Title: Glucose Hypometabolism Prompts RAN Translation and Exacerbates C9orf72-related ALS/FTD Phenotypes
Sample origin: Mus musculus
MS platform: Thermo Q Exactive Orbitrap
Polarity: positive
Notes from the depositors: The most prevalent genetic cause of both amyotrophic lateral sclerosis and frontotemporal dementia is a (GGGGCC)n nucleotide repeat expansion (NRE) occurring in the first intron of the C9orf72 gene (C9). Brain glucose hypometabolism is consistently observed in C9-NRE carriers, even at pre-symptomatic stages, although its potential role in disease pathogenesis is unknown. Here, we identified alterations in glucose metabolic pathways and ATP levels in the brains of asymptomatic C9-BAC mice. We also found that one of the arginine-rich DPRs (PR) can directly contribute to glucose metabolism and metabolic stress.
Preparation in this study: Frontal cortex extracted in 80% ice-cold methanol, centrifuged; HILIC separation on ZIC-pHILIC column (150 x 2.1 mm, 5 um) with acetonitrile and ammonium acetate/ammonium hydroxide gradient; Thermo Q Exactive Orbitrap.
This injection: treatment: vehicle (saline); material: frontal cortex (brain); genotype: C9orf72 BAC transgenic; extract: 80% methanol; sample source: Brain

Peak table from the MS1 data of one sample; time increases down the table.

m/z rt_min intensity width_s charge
152.056 14.61 3.7e4 29 -
262.050 14.61 2.6e4 18 -
262.887 14.65 2.9e4 9 -
259.021 14.65 2.4e4 14 -
194.048 14.68 1.2e5 16 -
142.938 14.68 8.3e4 14 -
183.965 14.68 8.3e4 16 -
360.011 14.68 8.2e4 14 -
355.056 14.68 6.8e4 12 -
164.920 14.68 4.4e4 14 -
214.180 14.68 2.9e4 300 -
172.096 14.70 3.6e4 353 -
356.075 14.72 9.2e4 12 -
251.069 14.72 2.8e4 17 -
277.031 14.74 3.0e4 26 -
248.076 14.79 7.7e4 13 -
134.071 14.79 4.1e4 322 -
779.608 14.79 2.7e4 5 -
710.363 14.81 2.4e4 7 -
270.058 14.83 4.9e4 12 -
174.123 14.83 4.3e4 21 -
295.059 14.85 5.3e4 12 -
689.119 14.87 3.3e4 16 -
371.604 14.87 2.3e4 13 -
714.475 14.92 2.8e4 28 -
742.200 14.96 3.9e4 13 -
330.057 14.96 3.7e4 13 -
365.048 14.96 2.6e4 13 -
246.155 14.98 6.0e4 18 -
325.160 14.98 4.4e4 20 -
147.055 14.98 3.2e4 324 -
779.882 14.98 2.5e4 16 -
232.165 15.01 3.4e5 12 1
527.033 15.01 6.5e4 14 -
100.112 15.01 6.4e4 357 -
133.105 15.01 6.0e4 213 -
212.105 15.01 3.9e4 55 -
138.066 15.01 3.3e4 354 -
289.053 15.01 2.6e4 14 -
147.119 15.03 1.4e5 18 -
147.117 15.03 1.1e5 16 -
270.147 15.03 5.8e4 14 -
74.071 15.03 4.5e4 51 -
191.076 15.05 1.4e5 16 -
779.518 15.05 3.5e4 18 -
291.112 15.05 2.9e4 16 -
84.081 15.09 1.6e5 25 -
169.094 15.09 1.3e5 17 -
163.126 15.09 4.1e4 101 -
146.165 15.09 2.7e4 26 -
129.102 15.11 2.0e5 19 -
360.068 15.11 1.6e5 13 1
779.609 15.11 4.0e4 14 -
110.071 15.11 2.5e4 64 -
147.107 15.13 1.3e5 18 -
112.075 15.13 5.0e4 259 -
126.102 15.13 3.5e4 249 -
147.122 15.13 2.7e4 15 -
162.055 15.13 2.6e4 310 -
406.144 15.18 8.4e4 18 1
163.127 15.18 3.7e4 57 -
218.149 15.18 2.4e4 15 -
361.120 15.20 2.5e4 13 -
306.074 15.22 1.1e5 13 -
210.060 15.22 3.2e4 14 -
256.042 15.22 2.4e4 13 -
316.050 15.24 6.2e4 21 -
297.056 15.24 2.9e4 17 -
236.997 15.26 2.2e5 21 1
258.979 15.26 2.8e4 47 -
109.076 15.28 5.2e4 331 -
200.022 15.28 4.6e4 172 -
163.139 15.28 3.9e4 85 -
230.989 15.28 3.2e4 13 -
97.076 15.31 5.1e4 368 -
199.038 15.35 3.3e4 290 -
252.971 15.35 3.2e4 22 -
117.077 15.37 4.2e4 23 -
229.031 15.37 3.0e4 9 -
222.054 15.41 2.3e5 294 -
182.031 15.41 3.6e4 91 -
424.101 15.43 4.3e5 11 1
446.082 15.43 6.3e4 11 -
988.823 15.43 3.1e4 15 -
354.284 15.43 2.7e4 103 -
225.071 15.46 3.1e4 247 -
175.110 15.48 3.1e5 10 -
542.057 15.48 3.0e4 13 -
175.105 15.50 7.6e4 8 -
175.135 15.50 4.2e4 10 -
143.126 15.50 2.7e4 310 -
828.087 15.50 2.4e4 19 -
486.062 15.52 1.7e5 13 1
113.071 15.52 1.0e5 357 -
508.044 15.52 5.8e4 13 -
211.096 15.52 3.1e4 303 -
111.091 15.52 2.7e4 200 -
638.190 15.52 2.4e4 9 -
158.092 15.54 3.1e5 20 1
260.171 15.54 2.2e5 19 1
140.001 15.54 3.7e4 264 -
130.097 15.56 2.5e5 27 -
143.081 15.56 6.5e4 363 -
70.065 15.56 5.2e4 20 -
163.140 15.56 4.3e4 125 -
136.021 15.56 3.5e4 64 -
709.790 15.56 2.9e4 30 -
386.205 15.58 1.6e5 19 1
157.108 15.58 3.1e4 19 -
710.077 15.58 2.9e4 8 -
197.100 15.60 2.1e5 22 1
122.076 15.60 1.0e5 16 -
640.043 15.60 8.2e4 13 -
89.059 15.60 7.3e4 366 -
295.077 15.60 3.0e4 22 -
211.107 15.60 2.4e4 97 -
167.048 15.60 2.4e4 147 -
175.128 15.62 2.3e5 14 -
175.131 15.62 7.3e4 20 -
175.133 15.62 4.9e4 18 -
169.097 15.62 4.8e4 141 -
153.102 15.62 3.3e4 322 -
142.050 15.62 3.3e4 327 -
214.145 15.62 2.5e4 254 -
107.070 15.64 2.4e5 382 -
130.589 15.64 1.4e5 19 -
219.082 15.64 6.4e4 19 -
180.101 15.64 2.9e4 324 -
119.089 15.67 8.2e4 360 -
163.126 15.67 4.0e4 25 -
119.081 15.67 2.5e4 89 -
322.992 15.69 8.2e4 12 -
340.018 15.71 4.5e5 13 1
344.974 15.71 8.4e4 13 -
195.122 15.73 2.0e5 81 -
193.143 15.73 6.2e4 114 -
165.136 15.73 3.5e4 194 -
188.128 15.73 3.4e4 232 -
165.102 15.73 2.9e4 319 -
212.149 15.75 6.1e4 74 -
164.070 15.75 2.7e4 325 -
189.134 15.77 2.2e5 22 -
114.055 15.77 7.3e4 359 -
184.096 15.77 4.4e4 299 -
172.133 15.79 4.1e4 364 -
151.096 15.82 3.4e5 313 1
155.081 15.84 7.4e4 357 -
142.122 15.86 2.4e5 440 -
358.029 15.86 4.7e4 18 -
341.002 15.88 6.6e4 17 -
173.103 15.88 5.1e4 38 -
127.098 15.90 7.7e4 33 -
257.099 15.90 3.7e4 65 -
116.082 15.95 5.8e4 45 -
179.127 15.97 2.5e4 131 -
406.145 15.99 6.7e4 13 -
523.996 15.99 4.0e4 33 -
168.123 16.10 1.9e5 283 -
598.066 16.10 6.3e4 13 -
113.107 16.15 5.6e4 301 -
136.087 16.15 2.9e4 194 -
161.071 16.17 3.8e4 301 -
142.948 16.19 1.4e5 113 -
102.127 16.21 1.1e5 373 -
188.175 16.21 6.0e4 126 -
181.162 16.28 1.4e5 353 -
220.925 16.30 4.9e4 111 -
183.974 16.37 5.3e4 114 -
250.037 16.39 2.7e4 24 -
88.112 16.46 6.4e4 348 -
158.165 16.50 2.7e4 164 -
139.086 16.53 6.0e4 362 -
322.909 16.55 3.6e4 111 -
222.005 16.55 3.3e4 141 -
104.992 16.62 7.8e4 105 -
242.907 16.66 2.5e4 114 -
164.930 16.77 9.8e4 109 -
168.946 16.77 6.1e4 88 -
454.867 16.80 3.1e4 96 -
163.125 16.93 4.6e4 119 -
186.995 16.93 4.0e4 89 -
210.956 17.00 3.1e4 76 -
375.936 17.04 3.2e4 119 -
100.039 17.07 2.6e4 197 -
106.045 17.11 3.1e4 100 -
106.971 17.13 2.6e4 104 -
146.165 17.18 8.4e4 85 -
185.050 17.20 2.4e4 160 -
128.953 17.23 4.0e5 97 -
185.114 17.23 8.6e4 113 -
128.082 17.23 7.4e4 173 -
146.018 17.23 3.4e4 106 -
346.981 17.23 3.2e4 138 -
144.927 17.25 5.9e4 105 -
153.065 17.25 4.0e4 27 -
339.970 17.25 3.4e4 89 -
405.198 17.29 7.4e4 90 -
452.879 17.29 5.3e4 100 -
393.296 17.34 6.4e4 97 -
374.902 17.34 4.9e4 90 -
88.075 17.36 2.1e5 356 -
240.011 17.36 9.3e4 111 -
275.977 17.36 6.3e4 138 -
228.063 17.41 2.9e4 86 -
133.076 17.41 2.7e4 130 -
322.076 17.43 3.9e5 12 1
344.058 17.43 1.5e5 12 1
124.039 17.43 7.7e4 326 -
264.011 17.43 6.9e4 129 -
173.078 17.43 3.2e4 32 -
250.050 17.45 7.4e4 82 -
261.120 17.45 6.2e4 93 -
257.099 17.45 3.8e4 41 -
366.040 17.45 3.7e4 14 -
298.943 17.47 6.0e4 107 -
193.094 17.47 2.4e4 72 -
227.060 17.50 2.9e5 130 -
74.060 17.50 2.2e5 366 -
90.091 17.50 1.4e5 360 -
96.044 17.50 1.1e5 373 -
293.988 17.50 5.9e4 137 -
113.090 17.50 3.9e4 265 -
92.070 17.50 3.5e4 123 -
163.127 17.50 3.2e4 12 -
203.060 17.52 1.3e5 118 -
204.044 17.52 1.1e5 96 -
198.000 17.52 7.5e4 115 -
418.892 17.54 2.9e4 74 -
114.091 18.14 8.8e4 7 -
163.132 22.98 3.3e5 7 1
147.076 22.98 1.9e5 7 -
158.153 22.98 1.0e5 7 -
148.060 22.98 9.0e4 7 -
212.094 22.98 6.1e4 7 -
180.159 22.98 4.3e4 7 -
184.073 22.98 2.4e4 7 -
